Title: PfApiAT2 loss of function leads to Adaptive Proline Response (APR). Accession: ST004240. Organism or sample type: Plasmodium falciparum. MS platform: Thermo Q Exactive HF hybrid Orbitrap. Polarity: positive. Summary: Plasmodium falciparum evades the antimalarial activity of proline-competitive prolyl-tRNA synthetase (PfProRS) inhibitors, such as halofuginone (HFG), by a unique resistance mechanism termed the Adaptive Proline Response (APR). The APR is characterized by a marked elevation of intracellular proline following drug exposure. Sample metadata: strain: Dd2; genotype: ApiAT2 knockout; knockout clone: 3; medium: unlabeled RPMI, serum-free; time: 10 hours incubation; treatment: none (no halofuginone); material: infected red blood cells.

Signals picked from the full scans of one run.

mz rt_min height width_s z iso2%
214.089 0.38 5.3e7 3 1 5
158.027 0.38 8.2e6 2 1 4
74.096 0.38 9.2e7 1 1 -
102.128 0.40 1.1e7 2 - -
74.096 0.41 6.0e7 2 - -
102.128 0.43 1.0e7 1 - -
74.096 0.47 6.5e7 5 - -
74.096 0.52 4.1e7 3 - -
74.096 0.55 3.8e7 3 - -
74.096 0.60 3.0e7 2 - -
124.087 0.62 4.3e6 15 - -
74.096 0.63 2.8e7 2 - -
102.128 0.69 5.7e6 7 - -
74.096 0.69 2.4e7 3 - -
74.096 0.72 2.1e7 1 - -
74.096 0.75 2.3e7 5 - -
74.096 0.84 1.4e7 1 - -
74.096 0.84 1.6e7 3 - -
74.096 0.97 1.1e7 1 - -
74.096 1.00 1.2e7 5 - -
74.096 1.08 1.1e7 3 - -
124.087 1.08 5.1e6 80 1 -
74.096 1.12 7.6e6 10 - -
355.063 1.19 3.6e6 8 1 4
74.096 1.28 4.9e6 8 - -
186.222 1.33 6.4e6 63 - -
686.570 1.63 6.2e6 5 1 -
688.585 1.63 3.9e6 5 1 18
660.555 1.64 1.5e7 5 1 -
662.571 1.64 8.1e6 5 1 27
640.586 1.64 8.0e6 5 1 9
341.304 1.64 5.4e6 5 1 3
603.534 1.64 3.7e6 5 1 -
638.570 1.64 2.3e7 5 1 -
339.289 1.64 2.1e7 5 1 2
612.555 1.65 1.3e7 4 1 10
632.524 1.65 4.6e6 4 1 -
636.555 1.65 1.9e7 5 1 -
663.453 1.65 1.9e7 5 1 11
634.539 1.65 1.3e7 5 1 -
313.273 1.65 9.6e6 4 1 2
658.539 1.65 6.9e6 5 - -
337.273 1.65 4.2e6 5 1 4
577.518 1.65 3.9e6 5 1 8
610.539 1.66 7.8e6 4 1 -
637.304 1.68 2.3e7 3 1 8
654.331 1.68 2.0e7 3 1 9
419.315 1.68 8.5e6 5 1 4
532.355 1.70 2.1e7 4 1 7
504.323 1.70 7.2e7 4 1 6
487.297 1.70 3.2e7 4 1 6
391.284 1.70 1.5e7 5 1 4
149.023 1.70 8.2e6 6 - -
383.330 1.72 5.5e6 8 1 4
509.279 1.72 3.5e6 3 1 5
379.237 1.73 3.8e6 4 1 5
311.164 1.75 2.7e7 4 1 2
135.044 1.75 4.6e6 3 1 -
531.408 1.78 7.4e6 4 1 4
502.410 1.78 5.7e6 6 1 7
447.383 1.79 7.7e6 4 1 5
528.426 1.79 3.6e6 7 1 -
610.539 1.79 4.1e6 5 1 -
339.289 1.80 1.4e7 4 1 -
313.273 1.80 8.9e6 4 1 2
613.558 1.80 4.3e6 4 - -
341.304 1.80 4.0e6 4 - -
577.518 1.80 3.3e6 4 1 8
369.351 1.81 6.5e7 3 1 4
612.555 1.81 1.1e7 4 - -
638.571 1.81 9.1e6 5 1 -
448.305 1.81 4.8e6 5 1 5
640.587 1.81 4.1e6 4 1 9
453.261 1.82 5.1e6 4 - -
648.628 1.86 6.6e6 4 1 13
630.617 1.86 5.3e6 3 1 11
646.612 1.87 5.3e6 4 1 -
628.602 1.87 4.2e6 4 1 -
267.172 1.88 5.1e6 3 1 -
641.260 1.89 4.7e6 3 1 9
401.341 1.90 7.9e6 3 1 4
520.509 1.92 4.3e6 3 1 7
538.519 1.92 4.0e6 3 1 -
360.323 1.95 5.5e6 3 1 3
338.341 1.96 2.6e8 3 1 3
675.674 1.96 1.7e7 3 1 13
387.192 1.96 4.5e6 3 1 4
228.195 1.96 1.3e7 3 1 1
226.180 1.96 1.1e7 3 1 -
244.190 1.96 8.0e6 3 1 -
310.310 1.98 7.1e6 3 1 2
124.087 1.98 4.3e6 2 - -
354.336 2.02 7.2e6 3 1 3
352.320 2.03 1.2e7 2 1 -
158.154 2.03 9.7e6 2 1 -
355.063 2.05 3.5e7 3 1 4
336.326 2.06 5.5e6 8 1 -
228.195 2.06 1.9e8 2 1 1
214.180 2.06 3.0e7 2 1 -
211.169 2.06 1.6e7 2 1 -
193.159 2.06 1.5e7 2 1 -
256.227 2.06 9.4e6 2 1 -
315.133 2.06 3.8e6 3 1 -
175.148 2.06 8.4e6 2 1 -
301.118 2.06 4.4e6 2 1 -
226.180 2.07 2.1e7 2 1 6
244.190 2.07 1.1e7 2 1 -
216.196 2.07 7.5e6 2 1 -
328.320 2.07 4.1e6 2 1 -
198.185 2.07 3.8e6 12 1 -
242.211 2.08 5.3e6 2 1 -
158.027 2.09 5.8e6 5 - -
334.310 2.16 7.8e7 8 1 3
202.216 2.16 3.8e6 8 - -
186.222 2.17 8.4e7 8 1 1
158.027 2.17 5.4e6 3 - -
158.027 2.19 5.0e6 2 - -
158.027 2.26 3.3e6 2 - -
124.087 2.28 4.9e6 11 - -
74.096 2.28 4.6e6 7 - -
158.027 2.28 3.4e6 2 - -
74.096 2.30 4.4e6 3 - -
74.096 2.37 4.2e6 12 - -
124.087 2.37 5.4e6 6 1 -
228.195 2.41 4.2e7 6 1 1
124.087 2.41 4.9e6 2 - -
211.169 2.41 3.7e6 6 1 -
214.180 2.43 1.0e7 5 1 -
226.180 2.44 4.9e6 4 - -
124.087 2.47 3.9e6 1 - -
158.027 2.49 3.4e6 6 - -
158.027 2.55 3.3e6 6 - -
124.087 2.61 5.0e6 3 - -
124.087 2.64 4.8e6 1 - -
216.195 2.64 4.4e6 11 1 -
124.087 2.68 4.7e6 6 - -
669.179 2.83 3.4e7 23 1 34
652.152 2.83 1.1e7 24 1 32
616.175 2.88 8.6e7 21 1 9
614.180 2.88 5.6e6 21 1 -
158.027 3.09 3.7e6 34 - -
124.087 3.15 4.2e6 2 - -
124.087 3.16 4.9e6 5 - -
124.087 3.24 4.4e6 1 - -
158.027 3.31 3.7e6 12 - -
113.035 3.33 4.7e6 16 - -
124.087 3.34 4.3e6 2 - -
124.087 3.36 4.9e6 5 - -
355.063 3.36 3.9e6 23 - -
158.027 3.43 3.4e6 1 - -
158.027 3.48 3.7e6 10 - -
80.049 3.60 6.0e6 3 1 -
158.027 3.60 3.5e6 1 - -
80.049 3.62 6.5e6 1 - -
80.049 3.62 7.4e6 1 - -
158.027 3.63 3.8e6 2 - -
80.049 3.64 1.0e7 2 - -
158.027 3.68 3.9e6 1 - -
80.049 3.68 1.2e7 3 1 -
80.049 3.71 1.3e7 6 - -
158.027 3.71 3.8e6 2 - -
80.049 3.73 1.1e7 1 - -
158.027 3.74 4.2e6 4 - -
124.087 3.76 3.8e6 2 - -
80.049 3.79 8.7e6 1 - -
158.027 3.80 4.0e6 1 - -
123.055 3.80 3.5e6 1 - -
80.049 3.81 6.8e6 1 - -
158.027 3.83 4.1e6 2 - -
80.049 3.84 5.3e6 2 - -
124.087 3.84 4.2e6 7 - -
123.055 3.84 3.9e6 2 1 2
158.027 3.85 4.2e6 2 - -
123.055 3.85 3.4e6 2 - -
664.197 3.89 4.1e6 10 1 9
158.027 3.90 4.3e6 5 - -
124.087 3.91 4.1e6 29 - -
616.175 3.92 7.5e6 1 1 9
108.081 4.31 3.7e6 2 - -
616.175 4.36 6.5e6 21 - -
108.081 4.36 3.7e6 5 - -
158.027 4.48 6.2e6 30 - -
130.159 4.49 1.2e7 23 - -
186.218 4.51 3.6e6 2 - -
215.093 4.53 4.8e6 282 1 -
158.027 4.53 6.6e6 8 - -
108.081 4.60 4.1e6 7 - -
74.096 4.63 3.3e6 1 - -
334.310 4.68 3.9e8 11 1 3
108.081 4.70 4.1e6 5 - -
332.331 4.70 8.3e6 2 1 13
74.096 4.70 3.5e6 2 - -
158.027 4.72 6.4e6 11 1 5
202.216 4.74 1.8e7 8 1 -
186.221 4.76 6.8e8 6 1 1
108.081 4.76 4.5e6 2 - -
168.065 4.78 5.1e6 2 - -
316.320 4.79 3.4e6 5 1 -
284.331 4.79 1.2e8 6 1 2
288.289 4.79 1.6e7 4 1 -
74.096 4.80 7.2e6 1 - -
74.096 4.81 8.4e6 2 - -
130.159 4.82 4.0e7 7 1 -
164.056 4.82 3.3e6 3 1 -
137.045 4.83 1.6e7 1 - -
150.055 4.83 1.1e7 3 1 -
335.313 4.83 3.9e6 2 1 -
134.045 4.83 1.3e7 6 1 1
177.050 4.83 6.9e6 6 - -
150.055 4.84 1.3e7 2 - -
168.065 4.84 1.2e7 6 - -
258.279 4.84 8.8e6 8 1 2
164.056 4.84 3.4e6 2 - -
158.027 4.85 5.1e6 2 - -
108.081 4.86 7.0e6 14 1 -
137.046 4.87 1.5e8 2 - -
158.027 4.89 5.1e6 3 - -
137.046 4.90 2.1e8 3 1 -
334.310 4.91 1.3e7 2 1 2
284.331 4.91 3.7e6 2 1 -
186.221 4.91 1.6e7 2 - -
74.096 4.91 1.1e7 7 1 -
137.046 4.93 1.9e8 2 - -
74.096 4.95 9.0e6 2 - -
158.027 4.96 4.7e6 6 - -
124.087 5.00 4.0e6 5 - -
625.518 5.01 6.8e6 3 1 -
435.359 5.01 3.9e6 2 1 4
577.518 5.02 3.5e7 3 1 8
603.534 5.02 3.5e7 3 1 -
601.519 5.02 1.8e7 3 1 -
575.503 5.02 1.2e7 3 1 -
605.550 5.02 1.1e7 3 1 9
599.503 5.02 8.8e6 3 1 -
792.573 5.02 4.0e6 3 1 -
627.533 5.02 4.0e6 3 1 -
573.487 5.03 3.3e6 3 1 -
74.096 5.05 1.2e7 2 - -
158.027 5.05 4.6e6 2 - -
616.175 5.06 1.6e7 8 1 8
74.096 5.08 2.5e7 2 1 -
186.221 5.08 1.3e7 1 1 -
697.209 5.08 5.1e6 4 1 35
102.128 5.08 4.7e6 11 1 -
74.096 5.09 2.5e7 3 - -
334.310 5.11 5.0e6 5 1 2
158.027 5.12 6.0e6 5 1 -
74.096 5.13 2.1e7 1 - -
74.096 5.14 1.8e7 1 - -
323.234 5.14 4.4e6 3 1 2
74.096 5.15 1.9e7 2 - -
158.027 5.15 5.3e6 2 - -
74.096 5.18 1.7e7 1 - -
158.027 5.19 5.5e6 3 - -
74.096 5.19 1.9e7 1 - -
186.221 5.19 1.3e7 1 1 1
74.096 5.21 1.7e7 2 - -
158.027 5.22 5.5e6 2 - -
74.096 5.23 1.5e7 1 - -
74.096 5.24 1.5e7 1 - -
74.096 5.25 1.5e7 1 - -
521.327 5.27 3.9e6 7 2 -
74.096 5.29 1.4e7 2 - -
74.096 5.34 1.2e7 7 1 -
495.308 5.37 4.1e6 3 1 5
513.318 5.37 3.4e6 3 1 5
158.027 5.38 5.3e6 1 - -
158.027 5.41 5.5e6 9 - -
152.056 5.43 3.3e6 1 - -
776.557 5.44 4.0e6 3 1 -
752.556 5.46 1.2e7 4 1 13
750.541 5.46 5.3e6 4 1 -
778.572 5.46 3.6e6 4 1 -
152.056 5.47 1.4e7 2 - -
74.096 5.47 5.6e6 2 - -
724.526 5.49 4.8e6 3 1 -
792.552 5.49 4.4e6 4 - -
152.056 5.51 2.3e7 5 1 -
768.551 5.51 1.4e7 4 1 -
794.567 5.51 6.9e6 3 1 23
74.096 5.51 3.9e6 3 - -
766.536 5.51 1.4e7 4 1 -
764.520 5.51 4.8e6 3 1 -
740.521 5.54 1.2e7 3 1 -
738.505 5.55 7.5e6 3 1 -
74.096 5.55 3.3e6 3 - -
334.310 5.57 2.9e7 4 1 3
744.552 5.57 1.7e7 4 1 -
742.536 5.58 1.2e7 3 1 -
746.567 5.58 8.1e6 3 1 10
158.027 5.60 4.9e6 5 - -
718.536 5.61 3.1e7 3 1 10
716.521 5.61 1.9e7 3 1 -
714.505 5.63 8.8e6 4 1 -
74.096 5.63 4.5e6 3 - -
158.027 5.64 5.1e6 1 - -
332.330 5.65 1.1e7 4 1 -
690.505 5.65 5.7e6 3 1 11
339.288 5.65 3.3e6 3 1 -
74.096 5.66 5.7e6 2 - -
158.027 5.66 5.1e6 2 - -
616.175 5.68 1.2e7 9 1 9
304.299 5.69 1.1e7 4 1 3
74.096 5.69 6.6e6 5 - -
186.221 5.70 1.3e8 3 1 1
158.027 5.71 5.5e6 2 - -
158.027 5.74 6.3e6 2 - -
334.310 5.75 1.9e8 5 1 3
74.096 5.76 6.5e6 1 - -
300.289 5.76 1.4e7 7 - -
368.424 5.76 3.8e6 5 1 -
74.096 5.77 7.2e6 2 - -
158.027 5.77 5.7e6 2 - -
74.096 5.79 6.8e6 1 - -
358.367 5.81 9.3e6 6 1 3
74.096 5.82 7.6e6 2 - -
242.284 5.84 5.5e6 5 1 1
284.331 5.85 5.3e7 9 1 2
158.027 5.85 5.9e6 4 - -
288.289 5.88 8.3e6 9 1 -
202.216 5.88 7.4e6 8 1 1
302.305 5.88 3.4e6 8 - -
158.027 5.90 5.8e6 5 - -
214.253 5.90 3.0e7 5 1 -
186.221 5.93 2.9e8 8 1 1
258.279 5.95 5.6e6 13 - -
74.096 5.96 1.0e7 9 - -
158.027 5.96 5.1e6 1 - -
284.331 5.98 4.9e7 4 1 2
74.096 5.98 6.8e6 1 - -
112.051 6.01 3.4e6 3 1 -
288.289 6.01 7.3e6 4 - -
74.096 6.03 8.3e6 1 - -
158.027 6.03 6.4e6 5 1 -
131.162 6.04 1.2e7 4 1 -
130.159 6.04 1.4e8 6 1 -
228.268 6.08 3.8e7 4 1 1
144.982 6.10 5.2e6 2 - -
74.096 6.12 9.9e6 5 - -
258.279 6.12 3.7e6 4 1 -
112.051 6.13 4.8e6 5 1 -
146.980 6.13 3.4e6 6 - -
74.096 6.14 9.6e6 2 - -
144.982 6.15 7.4e6 4 1 -
158.027 6.15 6.3e6 6 - -
74.096 6.16 1.1e7 2 - -
158.027 6.22 5.9e6 3 - -
74.096 6.23 1.1e7 1 - -
74.096 6.25 1.2e7 1 - -
74.096 6.29 1.2e7 1 - -
158.027 6.34 6.2e6 13 - -
74.096 6.34 1.3e7 2 1 -
74.096 6.37 1.4e7 3 - -
74.096 6.40 1.4e7 2 - -
74.096 6.44 1.4e7 1 - -
124.087 6.46 5.0e6 6 1 -
74.096 6.47 1.6e7 5 - -
74.096 6.48 1.7e7 4 1 -
124.087 6.48 6.0e6 6 - -
158.027 6.49 5.7e6 3 - -
74.096 6.54 1.2e7 1 - -
158.027 6.54 4.9e6 2 - -
74.096 6.57 7.9e6 4 - -
158.027 6.58 4.7e6 11 - -
782.567 6.63 4.4e7 3 1 -
780.552 6.63 1.6e7 3 1 -
428.372 6.65 7.6e6 3 1 5
788.613 6.66 1.1e8 4 1 12
786.598 6.66 8.3e7 4 1 -
87.399 6.66 3.7e6 2 - -
87.623 6.67 4.7e6 4 - -
784.583 6.68 3.3e7 4 1 -
775.602 6.69 6.1e6 3 - -
84.508 6.69 5.8e6 1 - -
774.598 6.70 1.2e7 3 - -
772.583 6.70 3.8e6 4 1 -
760.582 6.72 2.5e8 5 1 13
84.508 6.72 1.2e7 4 - -
84.620 6.72 5.3e6 4 - -
758.567 6.74 5.9e7 5 1 -
756.551 6.75 1.2e7 4 1 -
746.568 6.75 1.6e7 4 1 -
732.552 6.77 5.9e7 3 1 -
748.581 6.77 4.6e6 4 1 13
81.617 6.77 4.1e6 1 - -
730.537 6.77 1.0e7 3 1 -
734.568 6.78 1.1e8 3 1 10
400.341 6.78 5.5e6 3 1 5
81.617 6.78 4.6e6 2 - -
720.552 6.79 1.6e7 3 1 11
718.537 6.79 3.8e6 3 1 -
74.096 6.79 7.7e6 2 - -
158.027 6.80 4.9e6 5 - -
728.520 6.80 3.7e6 3 - -
706.536 6.80 3.5e7 3 1 11
704.521 6.80 5.7e6 3 1 -
128.131 6.82 3.6e6 1 - -
166.086 6.82 8.5e6 2 - -
74.096 6.84 1.6e7 2 - -
120.081 6.84 5.5e6 2 - -
